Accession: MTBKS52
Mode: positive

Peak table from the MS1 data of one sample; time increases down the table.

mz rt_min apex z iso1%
565.560 16.55 1.0e1 - -
331.221 16.55 8.1e0 - -
648.648 16.56 1.4e1 - -
538.531 16.57 2.5e1 - -
413.284 16.57 2.2e1 - -
638.672 16.57 1.6e1 - -
707.506 16.57 9.0e0 - -
570.618 16.57 8.1e0 - -
101.505 16.57 6.1e0 - -
550.537 16.57 2.2e1 - -
171.152 16.57 1.5e1 - -
510.506 16.57 1.5e1 - -
487.363 16.57 1.4e1 - -
646.645 16.57 1.4e1 - -
243.889 16.58 2.7e1 - -
241.883 16.58 1.2e1 - -
188.968 16.58 6.1e0 - -
552.561 16.59 2.0e1 - -
634.637 16.59 1.9e1 - -
622.616 16.59 1.9e1 - -
520.497 16.59 1.2e1 - -
129.989 16.59 1.0e1 - -
494.815 16.60 2.4e1 - -
548.512 16.60 1.8e1 - -
566.565 16.61 2.8e1 1 43
140.996 16.61 2.7e1 - -
217.111 16.61 2.1e1 - -
588.552 16.62 1.5e1 - -
579.582 16.62 1.3e1 - -
173.075 16.62 8.1e0 - -
453.790 16.62 2.9e1 - -
564.557 16.62 2.7e1 - -
619.446 16.62 1.4e1 - -
105.958 16.63 1.7e1 - -
616.578 16.64 1.3e1 - -
157.085 16.64 9.1e0 - -
167.036 16.65 3.3e1 - -
491.209 16.65 1.7e1 - -
261.148 16.65 1.6e1 - -
574.528 16.65 1.1e1 - -
742.698 16.65 7.1e0 - -
102.131 16.66 3.8e1 - -
129.986 16.66 1.1e1 - -
147.936 16.66 7.8e0 - -
215.132 16.67 1.8e1 - -
250.169 16.67 8.1e0 - -
170.098 16.68 1.5e1 - -
636.655 16.68 1.3e1 - -
565.560 16.68 1.4e1 - -
618.583 16.68 1.3e1 - -
111.518 16.68 1.1e1 - -
241.888 16.68 8.1e0 - -
184.985 16.69 3.4e1 - -
594.597 16.69 2.3e1 - -
578.563 16.69 2.0e1 - -
102.128 16.70 3.5e1 - -
243.889 16.70 1.6e1 - -
136.024 16.70 1.0e1 - -
525.514 16.70 8.1e0 - -
112.517 16.70 7.1e0 - -
103.958 16.71 2.7e1 - -
676.681 16.71 1.2e1 - -
508.491 16.71 1.1e1 - -
158.960 16.71 5.1e0 - -
101.507 16.71 5.1e0 - -
604.580 16.72 2.2e1 - -
105.955 16.72 1.4e1 - -
112.103 16.72 1.1e1 - -
621.617 16.72 9.8e0 - -
259.145 16.72 8.5e0 - -
618.609 16.73 1.6e1 - -
593.583 16.73 1.3e1 - -
595.599 16.73 1.1e1 - -
581.603 16.73 1.0e1 - -
850.250 16.73 1.9e1 - -
615.138 16.73 5.1e0 - -
564.552 16.74 2.5e1 - -
617.583 16.74 1.0e1 - -
864.293 16.74 9.1e0 - -
102.131 16.75 3.4e1 - -
569.586 16.75 1.1e1 - -
519.482 16.75 5.1e0 - -
620.616 16.76 2.7e1 - -
170.093 16.76 1.2e1 - -
563.542 16.76 1.1e1 - -
602.576 16.77 1.5e1 - -
576.553 16.78 2.3e1 - -
111.519 16.78 1.2e1 - -
281.061 16.79 2.1e1 - -
610.621 16.79 1.7e1 - -
143.956 16.79 1.7e1 - -
158.964 16.79 1.1e1 - -
619.442 16.79 1.0e1 - -
182.192 16.79 2.7e1 - -
560.096 16.79 1.8e1 - -
646.618 16.79 1.8e1 - -
555.170 16.79 1.6e1 - -
554.180 16.80 3.6e1 - -
504.109 16.80 3.4e1 - -
552.555 16.80 2.3e1 - -
